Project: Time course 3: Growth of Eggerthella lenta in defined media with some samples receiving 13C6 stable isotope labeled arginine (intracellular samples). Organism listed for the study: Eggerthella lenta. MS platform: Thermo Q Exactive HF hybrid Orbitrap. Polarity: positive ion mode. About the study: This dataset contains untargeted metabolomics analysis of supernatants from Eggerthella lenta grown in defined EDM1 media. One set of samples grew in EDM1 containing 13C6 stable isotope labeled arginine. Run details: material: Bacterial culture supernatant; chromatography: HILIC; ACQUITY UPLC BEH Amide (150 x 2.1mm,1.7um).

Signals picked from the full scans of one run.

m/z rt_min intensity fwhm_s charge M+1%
214.1226 9.30 7.8e4 14 - -
196.2210 9.30 6.4e4 28 - -
650.3980 9.30 3.8e4 5 - -
179.0642 9.30 3.3e4 21 - -
213.2073 9.31 8.4e4 8 - -
214.9774 9.31 8.0e4 10 - -
200.0746 9.31 6.0e4 12 - -
160.1162 9.31 2.7e4 25 - -
196.1529 9.33 6.7e4 9 - -
171.1128 9.33 2.8e4 6 - -
87.0917 9.34 2.8e5 6 - -
88.0757 9.34 1.8e5 3 - -
215.1504 9.34 4.3e4 14 - -
100.0775 9.34 4.3e4 17 - -
206.0668 9.34 3.3e4 6 - -
218.2119 9.34 3.3e4 6 - -
105.0448 9.35 1.8e5 6 - -
142.9482 9.35 1.4e5 15 - -
197.1678 9.35 1.1e5 10 - -
132.1043 9.35 5.5e4 3 - -
158.0345 9.35 5.4e4 10 - -
198.1740 9.35 5.3e4 7 - -
228.2324 9.35 3.6e4 14 - -
518.3179 9.35 2.9e4 6 - -
170.1289 9.35 2.8e4 12 - -
155.1179 9.35 2.6e4 27 - -
200.0749 9.36 3.1e4 4 - -
217.0825 9.36 2.8e4 14 - -
214.0670 9.38 2.1e5 3 - -
193.9298 9.38 7.2e4 21 - -
214.1375 9.38 5.6e4 7 - -
72.9372 9.38 2.9e4 46 - -
74.0983 9.39 5.9e4 12 - -
196.1870 9.39 4.6e4 16 - -
164.9301 9.40 6.3e4 22 - -
198.1958 9.40 6.2e4 8 - -
261.9177 9.40 4.2e4 15 - -
87.0918 9.42 2.7e5 8 - -
111.0918 9.42 1.7e5 22 - -
239.1496 9.42 3.8e4 6 - -
70.0652 9.43 2.2e5 3 - -
156.0769 9.43 8.3e4 10 - -
234.9564 9.43 5.4e4 31 - -
118.0884 9.43 3.4e4 12 - -
536.1659 9.43 3.2e4 30 - -
75.0553 9.43 2.8e4 18 - -
74.0601 9.44 1.4e5 8 - -
197.1006 9.44 7.7e4 3 - -
195.1226 9.44 4.6e4 14 - -
176.1162 9.44 4.4e4 4 - -
200.1641 9.44 4.0e4 7 - -
117.1387 9.44 3.4e4 21 - -
180.1354 9.45 6.5e4 3 - -
203.1215 9.45 5.3e4 3 - -
159.0265 9.45 3.8e4 7 - -
154.0445 9.45 3.1e4 27 - -
70.0653 9.46 2.1e5 14 - -
196.1454 9.46 2.6e4 4 - -
198.1769 9.49 2.5e5 11 - -
214.0346 9.49 2.2e5 5 - -
214.0600 9.49 1.1e5 9 - -
197.1680 9.49 8.7e4 9 - -
214.1298 9.49 8.1e4 5 - -
196.1524 9.49 7.7e4 15 - -
214.0465 9.49 7.0e4 8 - -
214.2043 9.49 6.0e4 8 - -
214.3105 9.49 4.2e4 6 - -
142.9482 9.50 1.4e5 10 - -
106.0497 9.51 2.9e4 6 - -
173.1284 9.52 4.0e4 9 - -
291.9070 9.52 3.7e4 15 - -
87.0917 9.53 2.0e5 5 - -
61.0398 9.53 1.2e5 65 - -
147.1129 9.53 1.2e5 3 - -
220.8915 9.53 7.4e4 25 - -
139.0503 9.53 4.5e4 41 - -
132.1045 9.53 3.9e4 5 - -
217.0825 9.53 3.4e4 12 - -
214.1156 9.55 1.3e5 20 - -
215.1049 9.55 8.9e4 5 - -
521.7734 9.55 2.9e4 16 - -
121.0869 9.57 5.7e4 3 - -
209.9457 9.57 3.6e4 12 - -
133.0973 9.58 2.1e5 3 - -
105.0448 9.58 1.8e5 12 - -
140.9959 9.58 1.2e5 52 - -
138.1141 9.58 1.0e5 4 - -
216.0737 9.58 7.5e4 12 - -
118.0884 9.58 3.5e4 7 - -
168.1382 9.58 2.8e4 5 - -
121.0875 9.59 1.0e5 3 - -
227.2197 9.59 3.5e4 5 - -
628.8852 9.59 3.0e4 11 - -
87.0918 9.60 2.0e5 19 - -
100.1122 9.60 1.5e5 13 - -
216.0807 9.60 1.2e5 5 - -
195.1236 9.60 5.0e4 7 - -
159.0266 9.60 4.6e4 9 - -
167.0128 9.60 3.4e4 15 - -
606.8722 9.60 3.3e4 15 - -
72.9372 9.60 3.1e4 5 - -
562.8462 9.61 3.3e4 10 - -
196.9433 9.61 3.2e4 8 - -
214.1329 9.63 6.3e4 6 - -
167.1543 9.64 5.7e4 3 - -
198.1768 9.65 2.5e5 8 - -
140.9961 9.65 1.8e5 31 - -
215.0806 9.65 1.1e5 13 - -
158.0194 9.65 7.8e4 36 - -
238.9077 9.65 5.4e4 6 - -
289.8898 9.65 5.4e4 13 - -
306.8931 9.65 5.3e4 14 - -
210.1847 9.65 4.0e4 5 - -
650.3976 9.65 3.6e4 15 - -
196.1560 9.66 8.3e4 11 - -
145.9546 9.67 1.2e5 16 - -
98.9614 9.67 1.1e5 7 - -
214.0397 9.67 7.5e4 5 - -
142.9913 9.67 6.4e4 10 - -
201.9763 9.67 5.5e4 33 - -
158.0339 9.67 4.9e4 15 - -
125.9723 9.67 3.9e4 7 - -
160.9856 9.67 3.6e4 15 - -
116.9517 9.67 3.5e4 9 - -
139.9880 9.69 3.0e5 8 - -
141.9835 9.69 1.2e5 8 - -
116.9719 9.69 1.1e5 9 - -
161.9697 9.69 9.2e4 12 - -
114.9563 9.69 6.0e4 9 - -
214.0466 9.69 5.7e4 6 - -
100.9568 9.69 3.7e4 6 - -
118.9674 9.69 3.7e4 10 - -
73.0889 9.69 3.2e4 16 - -
195.1229 9.70 4.7e4 19 - -
161.0264 9.70 3.0e4 15 - -
214.1121 9.71 2.2e5 4 - -
197.1677 9.71 9.9e4 18 - -
214.9773 9.71 9.3e4 15 - -
606.3702 9.71 5.8e4 9 - -
115.9641 9.71 3.3e4 27 - -
200.1849 9.71 2.8e4 11 - -
154.1228 9.71 2.6e4 9 - -
236.9569 9.72 6.6e4 27 - -
182.1905 9.72 5.5e4 36 - -
172.1336 9.72 3.9e4 104 - -
196.1903 9.72 3.0e4 5 - -
214.0569 9.73 1.0e5 11 - -
188.9792 9.73 4.2e4 19 - -
206.0668 9.73 3.8e4 9 - -
101.0791 9.74 1.3e5 99 - -
70.0652 9.75 1.7e5 3 - -
214.1323 9.75 5.4e4 7 - -
214.9722 9.76 1.7e5 9 - -
213.2126 9.76 1.5e5 9 - -
74.0601 9.76 1.2e5 11 - -
132.1043 9.76 4.8e4 13 - -
74.0977 9.76 4.5e4 24 - -
124.0871 9.79 1.1e5 46 - -
214.0511 9.79 7.0e4 5 - -
196.2190 9.79 5.7e4 19 - -
213.1239 9.79 3.1e4 6 - -
628.8851 9.79 2.8e4 6 - -
74.0786 9.79 2.6e4 18 - -
70.0652 9.80 1.8e5 3 - -
74.0601 9.80 1.3e5 5 - -
185.9833 9.80 1.0e5 27 - -
219.0481 9.80 5.7e4 63 - -
228.2321 9.80 3.9e4 22 - -
196.9437 9.80 3.4e4 11 - -
163.9650 9.80 3.1e4 13 - -
198.1769 9.81 2.7e5 6 - -
214.1508 9.81 2.0e5 8 - -
144.9569 9.81 8.0e4 26 - -
195.1227 9.81 4.8e4 16 - -
213.9684 9.81 4.3e4 6 - -
220.8916 9.81 4.0e4 9 - -
160.1162 9.81 3.1e4 7 - -
105.0448 9.82 2.1e5 15 - -
216.0805 9.82 1.1e5 9 - -
214.0565 9.82 1.0e5 8 - -
214.3129 9.82 3.2e4 10 - -
142.1226 9.83 2.8e4 39 - -
73.0889 9.83 2.7e4 9 - -
214.1259 9.84 6.2e4 3 - -
196.1526 9.84 5.8e4 11 - -
200.0743 9.84 5.5e4 5 - -
132.0657 9.84 3.3e4 27 - -
215.1505 9.85 4.6e4 19 - -
133.0318 9.85 4.4e4 51 - -
217.0825 9.85 3.2e4 15 - -
179.0643 9.85 2.8e4 27 - -
314.8501 9.85 2.7e4 7 - -
105.0448 9.88 1.8e5 5 - -
214.0452 9.88 6.2e4 9 - -
216.0734 9.88 5.6e4 13 - -
228.2330 9.88 3.9e4 13 - -
81.0335 9.88 2.9e4 15 - -
197.1681 9.90 9.2e4 13 - -
196.2202 9.90 6.9e4 11 - -
86.0601 9.91 1.7e5 64 - -
